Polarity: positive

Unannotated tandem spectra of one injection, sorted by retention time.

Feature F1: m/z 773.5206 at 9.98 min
(283.2657,10)
(309.2797,59)
(310.2809,12)
(716.4788,6)
(738.4983,10)
(739.0072,8)
(762.5243,7)
(769.5172,13)
(770.0182,30)
(770.5175,20)
(771.0477,30)
(771.5398,44)
(773.5201,999)

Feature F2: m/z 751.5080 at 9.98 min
(283.2646,41)
(309.2780,97)
(310.2801,19)
(610.8723,7)
(716.4891,8)
(716.9869,9)
(741.5261,7)
(746.5193,8)
(747.5052,32)
(748.0057,88)
(748.5050,30)
(749.0289,44)
(749.5349,38)
(751.5071,999)

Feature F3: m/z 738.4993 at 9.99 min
(133.0840,10)
(265.2547,8)
(283.2622,49)
(284.2686,10)
(309.2779,84)
(310.2811,45)
(331.2248,10)
(706.9778,10)
(728.0075,8)
(735.5042,10)
(736.0267,25)
(736.4895,89)
(736.9875,30)
(738.4982,999)

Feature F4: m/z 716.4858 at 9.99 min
(265.2540,10)
(283.2620,31)
(309.2745,46)
(310.2896,12)
(347.2693,10)
(657.4623,10)
(695.0288,10)
(712.9742,11)
(713.4711,29)
(713.5838,16)
(714.0048,72)
(714.4767,162)
(714.9643,77)
(716.4884,999)

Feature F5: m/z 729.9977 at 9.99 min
(283.2613,131)
(284.2617,33)
(309.2788,179)
(685.4427,74)
(686.4388,96)
(687.4443,24)
(725.9938,55)
(726.4471,38)
(726.4975,105)
(726.9954,76)
(727.5040,82)
(728.0245,33)
(728.4827,173)
(729.9971,999)

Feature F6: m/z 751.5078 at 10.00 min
(89.0602,8)
(133.0865,7)
(283.2584,18)
(309.2784,66)
(310.2844,26)
(716.4864,17)
(716.9824,10)
(747.4998,10)
(748.0045,44)
(748.5030,15)
(749.0217,41)
(749.5312,45)
(749.5917,9)
(751.5074,999)

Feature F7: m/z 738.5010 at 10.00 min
(141.1627,9)
(283.2606,44)
(309.2803,82)
(310.2842,28)
(353.3008,7)
(707.4871,13)
(707.9756,9)
(735.5109,14)
(736.0161,30)
(736.1847,9)
(736.4824,35)
(736.5325,32)
(736.9816,61)
(738.5001,999)

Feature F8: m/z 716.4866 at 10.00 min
(195.0993,11)
(283.2650,69)
(309.2794,85)
(310.2851,13)
(383.1380,11)
(403.2276,14)
(691.4635,14)
(694.7606,12)
(713.4891,12)
(713.5984,17)
(714.0187,30)
(714.4725,73)
(714.9679,59)
(716.4850,999)

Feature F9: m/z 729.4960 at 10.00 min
(283.2614,27)
(309.2781,122)
(310.2801,21)
(588.3629,14)
(685.4359,178)
(686.4366,92)
(687.4357,14)
(718.5020,27)
(725.4939,12)
(726.0029,88)
(726.4988,76)
(727.0192,66)
(727.5121,47)
(729.4935,999)

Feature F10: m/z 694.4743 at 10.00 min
(283.2702,54)
(284.2773,31)
(309.2792,69)
(310.2714,23)
(323.8859,21)
(351.7399,17)
(400.7446,16)
(441.3159,21)
(544.3920,17)
(691.4681,29)
(691.9838,19)
(692.4543,100)
(692.9608,103)
(694.4713,999)

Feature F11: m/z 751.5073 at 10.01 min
(89.0609,8)
(283.2596,16)
(309.2783,64)
(310.2784,9)
(716.4873,6)
(716.9944,12)
(741.5235,7)
(747.5054,18)
(748.0064,44)
(748.5067,24)
(749.0241,42)
(749.5323,56)
(751.5070,999)

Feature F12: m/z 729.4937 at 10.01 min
(89.0621,13)
(135.1165,10)
(283.2633,39)
(309.2797,88)
(310.2818,20)
(685.4376,157)
(686.4370,131)
(687.4433,22)
(725.4913,18)
(725.9924,56)
(726.4990,23)
(727.0176,35)
(727.5155,39)
(729.4951,999)

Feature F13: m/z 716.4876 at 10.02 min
(265.2506,11)
(283.2641,33)
(284.2664,14)
(309.2771,82)
(310.2799,29)
(311.2778,11)
(640.4756,10)
(706.6138,10)
(713.4336,11)
(713.5865,11)
(713.9999,28)
(714.4760,53)
(714.9791,50)
(716.4854,999)

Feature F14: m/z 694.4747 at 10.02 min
(118.0933,14)
(125.1081,13)
(239.2396,23)
(283.2263,17)
(283.2628,48)
(284.2658,34)
(309.2401,19)
(309.2787,113)
(429.3328,14)
(607.2870,21)
(691.5417,17)
(692.0033,42)
(692.4597,127)
(694.4740,999)

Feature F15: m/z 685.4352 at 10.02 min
(95.0841,15)
(133.0872,16)
(221.2030,16)
(283.2773,32)
(309.2810,82)
(421.3430,15)
(512.0162,15)
(553.8335,15)
(681.4764,18)
(681.9684,62)
(682.4772,72)
(682.9896,32)
(683.4503,27)
(685.4387,999)

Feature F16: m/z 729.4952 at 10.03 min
(177.1106,9)
(283.2594,16)
(309.2790,72)
(310.2787,19)
(685.4366,158)
(686.4399,74)
(687.4427,21)
(719.0025,10)
(725.5115,12)
(725.9913,30)
(726.4955,18)
(727.0112,54)
(727.5134,33)
(729.4951,999)

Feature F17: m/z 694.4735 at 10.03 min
(89.0587,20)
(248.2446,10)
(283.2563,33)
(309.2809,84)
(310.2662,10)
(310.3033,10)
(327.3010,10)
(335.1899,10)
(345.1402,10)
(621.4469,11)
(691.4747,21)
(692.0084,33)
(692.4646,45)
(694.4744,999)

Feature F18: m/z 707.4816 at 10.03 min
(101.1002,13)
(205.1692,15)
(283.2623,66)
(309.2788,100)
(421.2773,14)
(687.4229,13)
(703.4747,33)
(703.9878,55)
(704.4804,65)
(705.0170,31)
(705.4654,26)
(705.5051,44)
(705.5475,17)
(707.4816,999)

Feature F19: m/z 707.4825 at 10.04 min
(133.0847,11)
(265.2541,6)
(283.2627,39)
(284.2713,7)
(309.2790,73)
(310.2814,22)
(672.4622,7)
(672.9659,12)
(703.9838,51)
(704.4863,44)
(705.0045,47)
(705.5007,43)
(705.5631,16)
(707.4827,999)

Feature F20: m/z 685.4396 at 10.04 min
(159.1444,13)
(215.1440,15)
(227.1863,12)
(283.2643,41)
(284.2623,14)
(309.2796,64)
(310.2763,14)
(650.4513,13)
(681.2281,13)
(681.9706,85)
(682.4622,27)
(682.9782,21)
(683.4918,34)
(685.4435,999)

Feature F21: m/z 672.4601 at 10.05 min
(117.0846,49)
(283.2594,62)
(305.8680,29)
(309.2824,51)
(310.2748,28)
(380.3321,34)
(434.3000,32)
(438.8099,33)
(669.4547,34)
(669.5660,43)
(670.4482,119)
(670.5256,36)
(670.9470,72)
(672.4607,999)

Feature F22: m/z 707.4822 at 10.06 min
(283.2644,29)
(309.2798,79)
(310.2827,16)
(311.2864,6)
(672.4542,12)
(696.5032,10)
(696.9876,8)
(697.4907,10)
(703.4788,10)
(703.9811,35)
(704.4817,24)
(705.0033,47)
(705.4995,50)
(707.4821,999)

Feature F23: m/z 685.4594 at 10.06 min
(141.1672,13)
(283.2635,48)
(309.2824,104)
(310.2805,22)
(466.8055,10)
(555.3436,10)
(625.3487,13)
(670.8455,11)
(681.4645,26)
(681.9700,80)
(682.4687,27)
(682.9648,18)
(683.4932,33)
(685.4512,999)

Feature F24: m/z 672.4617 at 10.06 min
(209.0849,23)
(254.1712,25)
(283.2627,23)
(284.2673,32)
(309.2777,87)
(309.8163,22)
(310.2802,40)
(328.2115,21)
(622.9761,25)
(669.9882,36)
(670.4409,69)
(670.4878,62)
(670.9409,44)
(672.4614,999)

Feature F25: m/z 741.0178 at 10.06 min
(309.2767,81)
(310.2835,31)
(738.4995,999)
(739.0015,798)
(739.5052,400)

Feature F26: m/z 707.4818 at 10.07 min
(283.2591,24)
(309.2788,66)
(310.2823,10)
(493.2638,6)
(672.4572,15)
(672.9623,10)
(696.4936,9)
(703.4741,10)
(703.9850,21)
(704.4840,17)
(705.0009,36)
(705.4987,48)
(707.4820,999)

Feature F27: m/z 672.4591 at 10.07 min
(161.0450,17)
(243.1201,15)
(283.2703,19)
(309.2815,52)
(311.2925,16)
(423.2851,15)
(489.3220,15)
(603.4873,15)
(669.5580,16)
(669.9891,36)
(670.4531,50)
(670.5613,19)
(670.9462,56)
(672.4584,999)

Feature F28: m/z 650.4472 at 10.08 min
(247.2433,15)
(283.2667,45)
(309.2776,57)
(310.2647,15)
(388.2436,15)
(450.2206,20)
(452.3906,18)
(564.4153,17)
(611.4968,20)
(640.4571,18)
(647.9542,42)
(648.1925,29)
(648.4308,65)
(650.4478,999)

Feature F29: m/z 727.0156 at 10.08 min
(283.2627,221)
(309.2787,619)
(310.2818,131)
(664.4586,177)
(685.4364,999)
(686.4419,310)
(687.4466,113)
(694.4722,90)
(694.9706,76)
(695.4679,59)
(719.0070,84)
(724.0381,78)
(725.4919,370)
(727.0050,140)

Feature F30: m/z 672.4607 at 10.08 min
(95.0852,10)
(283.2672,19)
(309.2798,76)
(310.2784,26)
(325.2176,10)
(435.2935,11)
(645.2738,10)
(669.4290,10)
(669.4714,17)
(669.9609,28)
(670.4429,40)
(670.7995,13)
(670.9425,18)
(672.4608,999)

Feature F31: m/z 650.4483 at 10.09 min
(122.1020,30)
(207.1291,42)
(234.1962,30)
(244.1632,38)
(283.2669,75)
(284.2584,31)
(309.2840,72)
(483.0247,33)
(614.7772,34)
(647.4543,68)
(647.9476,42)
(648.4377,91)
(648.9380,49)
(650.4454,999)

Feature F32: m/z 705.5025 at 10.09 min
(265.2545,131)
(283.2666,287)
(309.2808,999)
(310.2762,95)
(423.2876,116)
(672.4703,179)
(672.9434,93)
(673.4693,103)
(701.9666,105)
(702.1339,124)
(703.0113,110)
(703.4789,666)
(703.9781,799)
(705.5056,379)

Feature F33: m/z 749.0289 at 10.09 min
(265.2520,155)
(309.2808,999)
(310.2781,261)
(716.4863,319)
(716.9948,485)
(717.4880,294)
(740.5201,433)
(741.0060,201)
(745.5013,359)
(746.0173,166)
(746.5109,362)
(747.0411,180)
(747.5067,520)
(749.0247,789)

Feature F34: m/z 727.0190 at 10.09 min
(283.2595,182)
(309.2814,762)
(310.2857,109)
(495.2648,88)
(665.4623,92)
(685.4337,999)
(686.4324,385)
(694.4713,231)
(694.9706,99)
(695.4637,125)
(718.5084,155)
(724.9775,87)
(725.4971,264)
(727.0179,340)

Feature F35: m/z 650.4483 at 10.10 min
(97.1072,13)
(283.2657,22)
(309.2791,61)
(320.7226,15)
(393.6505,19)
(627.0911,16)
(647.5400,13)
(647.8981,13)
(647.9773,18)
(648.1967,13)
(648.4330,52)
(648.6903,36)
(648.9135,14)
(650.4485,999)

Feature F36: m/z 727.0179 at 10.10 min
(283.2642,88)
(309.2790,675)
(310.2805,80)
(663.4554,115)
(664.4608,95)
(685.4384,999)
(686.4319,564)
(687.4538,208)
(694.4695,212)
(694.9781,123)
(723.4935,113)
(724.4820,88)
(725.4869,237)
(727.0186,319)

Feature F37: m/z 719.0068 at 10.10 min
(309.2768,149)
(310.2801,36)
(685.4680,40)
(685.9717,37)
(715.9680,31)
(716.4859,999)
(716.5634,34)
(716.9889,913)
(717.4876,369)

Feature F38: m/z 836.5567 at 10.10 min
(309.2794,243)
(707.4807,70)
(751.5104,729)
(752.0116,613)
(752.4977,83)
(753.0129,97)
(774.0238,120)
(833.0560,81)
(833.5488,99)
(833.6066,100)
(834.0781,176)
(834.5735,154)
(835.0552,141)
(836.5527,999)

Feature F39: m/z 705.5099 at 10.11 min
(265.2575,144)
(283.2591,356)
(309.2776,999)
(310.2784,197)
(672.4568,193)
(672.9589,363)
(673.4589,111)
(696.9850,116)
(701.5611,135)
(702.4715,140)
(702.5057,166)
(703.4757,715)
(703.9827,477)
(705.5037,595)

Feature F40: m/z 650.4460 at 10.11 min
(117.0912,13)
(133.0843,16)
(136.1172,13)
(283.2729,27)
(284.2839,14)
(309.2791,64)
(633.5142,16)
(645.4902,14)
(647.9447,21)
(648.1813,24)
(648.4283,62)
(648.5360,15)
(648.9362,25)
(650.4480,999)

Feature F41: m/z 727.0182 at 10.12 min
(309.2800,999)
(310.2784,190)
(496.2737,154)
(551.3052,95)
(664.4542,122)
(685.4346,993)
(686.4439,615)
(694.4775,306)
(694.9760,128)
(723.4980,227)
(724.0163,105)
(724.5066,170)
(725.4923,415)
(727.0179,419)

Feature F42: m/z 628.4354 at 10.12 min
(173.0664,40)
(185.1300,49)
(239.1640,49)
(283.2613,114)
(299.0544,38)
(309.2787,69)
(377.1768,36)
(621.6782,52)
(625.3104,54)
(625.4545,40)
(625.5208,52)
(625.9505,42)
(626.4180,38)
(628.4341,999)

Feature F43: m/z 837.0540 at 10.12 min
(309.2762,197)
(729.5082,65)
(751.5114,690)
(752.0090,744)
(752.5090,303)
(753.0306,110)
(773.5151,146)
(804.5288,80)
(833.5161,67)
(833.5721,88)
(834.0798,175)
(834.5543,142)
(835.0458,129)
(837.0588,999)

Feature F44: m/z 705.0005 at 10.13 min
(283.2623,331)
(309.2808,999)
(310.2834,514)
(641.4570,166)
(672.4431,149)
(672.9616,202)
(693.9328,146)
(696.4912,182)
(697.4901,311)
(701.4467,191)
(701.4951,264)
(702.4804,261)
(703.4780,525)
(704.9975,469)

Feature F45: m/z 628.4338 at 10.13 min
(141.1253,53)
(196.0832,76)
(271.2395,45)
(337.2433,64)
(351.2505,60)
(369.0627,53)
(370.3117,74)
(384.1279,54)
(445.2757,49)
(487.8097,45)
(555.2563,62)
(624.5231,87)
(626.4155,91)
(628.4346,999)

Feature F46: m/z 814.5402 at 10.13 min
(309.2770,219)
(729.4912,740)
(729.9926,434)
(730.5061,156)
(731.0010,140)
(751.5068,67)
(752.5084,63)
(810.5507,101)
(811.0404,109)
(811.5490,66)
(812.0657,236)
(812.5515,79)
(813.0270,66)
(814.5421,999)

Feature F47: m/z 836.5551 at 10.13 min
(309.2795,274)
(310.2846,140)
(716.4812,88)
(729.4940,158)
(751.5045,903)
(752.0126,673)
(752.5071,277)
(753.0206,169)
(833.5055,92)
(833.5609,196)
(834.0504,193)
(834.5328,209)
(835.0486,153)
(836.5547,999)

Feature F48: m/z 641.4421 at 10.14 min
(95.0881,18)
(177.1076,17)
(243.1141,17)
(246.1487,17)
(247.8351,17)
(283.2594,24)
(309.2780,84)
(310.2775,24)
(619.0805,17)
(634.0724,19)
(637.9462,62)
(638.4487,42)
(639.4401,19)
(641.4429,999)

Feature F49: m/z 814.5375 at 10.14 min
(283.2622,184)
(309.2837,223)
(729.4966,914)
(729.9980,527)
(730.4981,294)
(730.9951,131)
(752.0195,186)
(792.5229,92)
(811.0454,128)
(811.4909,94)
(811.5590,233)
(812.0506,173)
(812.5609,266)
(814.5363,999)

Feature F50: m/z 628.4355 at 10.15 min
(209.0742,61)
(283.0046,46)
(301.0768,37)
(309.2801,50)
(310.2798,34)
(498.8268,32)
(517.0749,37)
(525.3631,38)
(617.4462,52)
(625.0513,46)
(625.4241,37)
(626.3630,43)
(626.4003,37)
(628.4314,999)

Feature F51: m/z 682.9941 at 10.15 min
(283.2640,249)
(284.2688,154)
(309.2798,900)
(310.2794,291)
(313.7289,129)
(336.9719,146)
(651.4491,193)
(655.2792,146)
(679.5504,227)
(680.4835,206)
(680.6905,223)
(680.9666,334)
(681.4600,999)
(682.9855,266)

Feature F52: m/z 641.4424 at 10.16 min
(90.9772,10)
(128.9840,11)
(283.2618,40)
(284.2681,15)
(309.2812,82)
(315.1059,13)
(349.1771,15)
(551.3976,16)
(637.9427,26)
(638.1716,12)
(638.4512,16)
(639.3959,27)
(639.5192,16)
(641.4403,999)

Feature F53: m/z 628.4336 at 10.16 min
(153.1186,115)
(183.0703,91)
(233.1969,115)
(309.2781,98)
(310.2733,122)
(451.2415,76)
(534.2454,72)
(573.9210,76)
(617.4554,81)
(625.0552,69)
(625.4014,72)
(625.4325,86)
(625.9520,108)
(628.4359,999)

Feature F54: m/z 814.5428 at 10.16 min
(307.2631,91)
(309.2819,142)
(353.3168,89)
(707.4800,89)
(729.4929,685)
(729.9954,567)
(730.4940,318)
(751.4926,120)
(752.5232,122)
(782.5010,95)
(811.0814,109)
(811.5389,271)
(812.0336,89)
(814.5418,999)

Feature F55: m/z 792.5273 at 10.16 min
(309.2783,379)
(707.4772,999)
(707.9764,654)
(708.4858,538)
(729.4956,212)
(729.9932,207)
(760.5089,181)
(761.0053,195)
(789.0226,175)
(789.5331,422)
(790.0442,275)
(790.4978,226)
(790.5391,181)
(792.5203,937)

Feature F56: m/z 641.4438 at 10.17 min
(177.1152,18)
(285.1358,13)
(290.1593,13)
(309.2778,32)
(310.2813,14)
(335.1698,13)
(375.1773,13)
(509.2662,13)
(511.4221,16)
(637.9374,30)
(638.4439,42)
(638.9622,26)
(639.4146,15)
(641.4418,999)

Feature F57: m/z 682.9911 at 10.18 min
(267.1625,207)
(284.2723,161)
(309.2776,999)
(674.9734,168)
(679.4069,182)
(679.4611,342)
(679.5516,232)
(679.9596,239)
(680.4683,667)
(680.7119,296)
(680.9593,478)
(681.2047,196)
(681.4678,325)
(682.9869,567)

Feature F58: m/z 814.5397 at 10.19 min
(309.2813,251)
(685.4686,97)
(695.7742,93)
(729.4945,880)
(729.9935,563)
(730.4983,132)
(730.9968,105)
(810.5588,101)
(811.0587,92)
(811.5520,334)
(812.0315,126)
(812.0625,163)
(812.5407,286)
(814.5451,999)

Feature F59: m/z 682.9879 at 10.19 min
(159.1400,188)
(309.2827,999)
(383.3289,168)
(623.9982,173)
(674.4727,430)
(676.0583,158)
(679.4691,475)
(679.9684,574)
(680.4905,702)
(680.7155,529)
(680.9690,599)
(681.2125,232)
(681.4645,223)
(682.9814,228)

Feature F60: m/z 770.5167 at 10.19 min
(309.2778,495)
(555.4098,124)
(685.4656,589)
(685.9775,592)
(707.4857,319)
(729.9857,228)
(738.4988,188)
(739.4988,143)
(767.0276,137)
(767.5269,206)
(768.0295,355)
(768.4918,155)
(768.7714,134)
(770.5178,999)

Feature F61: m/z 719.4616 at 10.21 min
(309.2777,95)
(310.2805,65)
(663.9454,36)
(685.4730,103)
(685.9669,145)
(686.4700,77)
(686.9652,33)
(715.5043,43)
(715.9652,50)
(715.9850,45)
(716.4845,828)
(716.9885,999)
(717.4911,420)

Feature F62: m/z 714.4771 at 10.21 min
(217.0781,225)
(283.2587,236)
(309.2777,673)
(310.2812,260)
(311.3030,325)
(628.4282,189)
(684.9255,213)
(685.4667,999)
(685.9885,396)
(686.9777,260)
(703.5048,278)
(710.4863,201)
(710.5234,189)
(711.5904,189)

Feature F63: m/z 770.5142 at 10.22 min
(309.2773,308)
(392.9120,91)
(685.4741,340)
(685.9754,170)
(686.4697,133)
(707.9837,256)
(738.5009,145)
(738.9907,94)
(762.5261,123)
(766.5266,99)
(767.5186,468)
(768.0315,339)
(768.5244,303)
(770.5145,999)

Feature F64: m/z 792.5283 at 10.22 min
(283.2643,56)
(309.2834,167)
(310.2826,64)
(707.4811,581)
(707.9764,176)
(708.9724,99)
(729.4908,122)
(730.0004,115)
(787.5518,58)
(788.9911,76)
(789.5344,215)
(790.0402,245)
(790.5229,174)
(792.5294,999)

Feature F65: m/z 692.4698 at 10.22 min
(87.0648,134)
(283.1538,134)
(283.2656,284)
(284.2695,138)
(293.1854,209)
(309.2812,999)
(310.2716,159)
(387.2415,146)
(663.4590,142)
(663.9506,255)
(673.7001,171)
(686.1660,163)
(690.4861,180)
(692.4672,919)

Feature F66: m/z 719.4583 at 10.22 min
(133.0851,32)
(309.2837,88)
(332.2033,31)
(685.4688,184)
(685.9707,75)
(686.4678,125)
(715.9754,101)
(716.4840,999)
(716.9871,798)
(717.4908,608)

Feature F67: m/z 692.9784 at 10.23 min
(209.0123,97)
(265.2407,125)
(309.2775,815)
(311.2904,100)
(481.3576,92)
(507.3365,97)
(649.7099,97)
(663.4529,272)
(663.9388,197)
(664.4515,100)
(689.9819,180)
(690.4801,103)
(691.4500,144)
(692.9776,999)

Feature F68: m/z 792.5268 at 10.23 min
(309.2766,154)
(527.2895,107)
(651.4090,129)
(707.4820,346)
(707.9891,302)
(729.9969,166)
(751.4997,156)
(789.0632,110)
(789.5402,424)
(789.8893,134)
(790.0360,429)
(790.5253,475)
(791.0209,195)
(792.5248,999)

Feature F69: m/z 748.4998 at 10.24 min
(309.2743,343)
(311.2947,294)
(365.9996,178)
(685.4654,334)
(707.4821,178)
(716.4886,254)
(716.9673,223)
(717.0049,223)
(745.3707,170)
(745.5147,490)
(746.0144,986)
(746.4536,219)
(746.5132,406)
(748.5029,999)

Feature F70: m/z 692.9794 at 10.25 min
(282.0045,103)
(283.2632,119)
(309.2845,366)
(417.6612,128)
(463.5670,112)
(628.4321,106)
(646.6407,103)
(649.1400,109)
(663.4500,254)
(663.9516,183)
(664.4610,125)
(691.0173,119)
(691.4542,241)
(692.9776,999)

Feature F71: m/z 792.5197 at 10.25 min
(309.2813,356)
(638.3763,217)
(706.4691,200)
(707.3292,191)
(707.4775,999)
(707.9854,799)
(708.4843,217)
(729.4966,339)
(759.9893,178)
(789.0374,187)
(789.4144,217)
(789.5285,473)
(790.0324,534)
(790.5358,482)

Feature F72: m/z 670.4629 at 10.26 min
(80.9506,143)
(121.1075,87)
(124.0847,108)
(265.2526,117)
(309.2763,364)
(341.2333,90)
(644.4518,108)
(655.1070,96)
(666.7074,122)
(666.9987,93)
(667.1194,82)
(667.4442,146)
(667.5378,87)
(670.4599,999)

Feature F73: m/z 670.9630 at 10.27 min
(239.2008,73)
(309.2740,315)
(337.2266,82)
(409.2733,73)
(505.3357,90)
(528.9831,73)
(632.7340,79)
(641.4399,92)
(661.4734,86)
(667.4070,84)
(667.5480,180)
(668.5511,113)
(669.4330,173)
(670.9603,999)

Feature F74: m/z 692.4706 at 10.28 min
(95.0938,66)
(133.0862,66)
(295.1547,83)
(309.2770,88)
(310.2791,73)
(322.2415,69)
(365.1561,69)
(454.4404,80)
(467.3382,73)
(468.3206,95)
(663.9632,107)
(664.4661,83)
(684.9860,83)
(692.4774,999)

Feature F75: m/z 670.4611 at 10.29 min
(83.0536,44)
(147.1193,45)
(186.1265,49)
(281.2625,42)
(309.2808,101)
(576.8657,45)
(600.5371,48)
(641.4448,72)
(666.9712,71)
(667.3942,54)
(667.4567,64)
(667.5684,53)
(668.5098,56)
(670.4623,999)

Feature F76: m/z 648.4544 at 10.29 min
(143.0388,95)
(149.1300,111)
(309.2795,161)
(391.1832,79)
(397.0856,76)
(446.7910,76)
(547.3770,85)
(566.8035,107)
(605.8022,139)
(644.9647,126)
(645.4536,79)
(646.5125,79)
(646.7953,85)
(648.4525,999)

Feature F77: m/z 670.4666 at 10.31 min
(173.0618,87)
(177.1139,122)
(309.2756,218)
(594.0537,71)
(607.4742,67)
(666.2563,73)
(666.7739,124)
(666.9704,78)
(667.1959,73)
(667.3622,93)
(667.4133,100)
(667.4777,67)
(668.4879,78)
(670.4609,999)

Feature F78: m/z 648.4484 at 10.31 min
(86.0996,62)
(160.9830,54)
(235.1270,52)
(345.1209,70)
(385.2218,50)
(468.3344,46)
(485.0359,50)
(537.2970,46)
(547.7493,66)
(645.3262,58)
(645.9677,114)
(646.3782,46)
(646.7866,52)
(648.4521,999)

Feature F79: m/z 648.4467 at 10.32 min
(82.9448,74)
(130.0726,59)
(167.0450,64)
(205.0080,64)
(233.0838,64)
(239.1594,96)
(277.8749,62)
(369.1350,79)
(388.9453,59)
(418.1145,79)
(466.8045,66)
(601.9908,59)
(644.9434,108)
(648.4525,999)

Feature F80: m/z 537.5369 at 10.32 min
(168.0672,59)
(211.1246,64)
(216.9220,54)
(281.2956,159)
(282.2799,999)
(282.9588,61)
(283.2831,366)
(284.2884,68)
(291.7788,54)
(299.3074,145)
(300.3136,191)
(471.5352,64)
(534.4533,59)
(537.5432,577)

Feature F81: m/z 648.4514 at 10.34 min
(95.0847,52)
(125.1334,43)
(203.0913,43)
(215.0833,47)
(265.2811,42)
(283.2791,50)
(386.7278,42)
(620.4359,40)
(643.6208,43)
(644.9413,90)
(645.9715,78)
(646.4219,40)
(646.5281,55)
(648.4449,999)

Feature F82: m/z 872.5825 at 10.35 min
(309.2737,282)
(692.4481,118)
(720.4913,125)
(782.0560,125)
(788.5103,125)
(841.5897,115)
(844.0634,125)
(869.5924,349)
(869.9453,140)
(870.0787,328)
(870.5856,279)
(870.9058,164)
(871.0682,225)
(872.5875,999)

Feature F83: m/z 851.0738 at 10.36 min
(309.2734,104)
(363.2466,92)
(753.0165,74)
(765.5164,74)
(772.0288,77)
(815.5542,79)
(847.5398,327)
(847.5943,223)
(848.0471,216)
(848.2370,95)
(848.6068,214)
(849.0648,286)
(849.5720,445)
(851.0724,999)

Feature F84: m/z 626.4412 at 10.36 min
(107.0882,70)
(168.0032,86)
(211.0955,75)
(241.9460,95)
(243.9425,73)
(285.9507,90)
(458.9882,75)
(617.8170,68)
(623.0339,999)
(623.1072,73)
(623.3767,84)
(624.0292,332)
(624.5402,90)
(626.4415,530)

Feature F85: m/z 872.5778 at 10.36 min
(716.9739,113)
(751.5081,129)
(786.5029,138)
(835.5681,95)
(840.5715,168)
(868.5810,208)
(869.0742,150)
(869.5668,231)
(869.6143,208)
(870.0892,328)
(870.5145,102)
(870.5697,291)
(871.0721,143)
(872.5798,999)

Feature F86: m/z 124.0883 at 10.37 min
(83.0582,28)
(124.0865,999)

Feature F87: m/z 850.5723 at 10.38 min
(766.5349,63)
(797.0452,89)
(815.0488,61)
(816.4841,60)
(818.5705,66)
(846.5648,70)
(847.0555,86)
(847.1169,104)
(847.2406,60)
(847.5535,121)
(848.0950,162)
(848.5590,298)
(849.0692,192)
(850.5696,999)

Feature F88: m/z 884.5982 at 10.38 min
(309.2809,78)
(796.0342,84)
(801.5377,108)
(865.1133,91)
(880.5861,106)
(880.9418,117)
(881.0984,282)
(881.5891,405)
(881.6607,100)
(882.0923,310)
(882.2727,134)
(882.5785,201)
(882.9053,82)
(884.5990,999)

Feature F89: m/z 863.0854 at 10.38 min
(707.4918,116)
(826.0345,98)
(828.5621,114)
(831.0804,111)
(832.0840,105)
(842.2437,94)
(859.0693,151)
(859.5750,496)
(860.0848,470)
(860.5843,339)
(860.9233,101)
(861.0713,258)
(861.2609,87)
(863.0829,999)

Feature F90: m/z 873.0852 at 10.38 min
(160.0011,111)
(223.0163,118)
(838.5460,196)
(841.0781,219)
(869.5836,401)
(870.0732,213)
(870.1347,226)
(870.3010,108)
(870.5565,331)
(870.9340,236)
(871.0689,219)
(871.1209,216)
(871.5762,614)
(873.0847,999)

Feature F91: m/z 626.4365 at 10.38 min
(136.0714,36)
(247.9023,36)
(288.9319,43)
(310.9474,54)
(326.0984,39)
(333.1405,48)
(343.1272,38)
(521.0148,38)
(622.0273,88)
(623.0334,999)
(623.4161,45)
(624.0312,272)
(624.5237,36)
(626.4355,324)
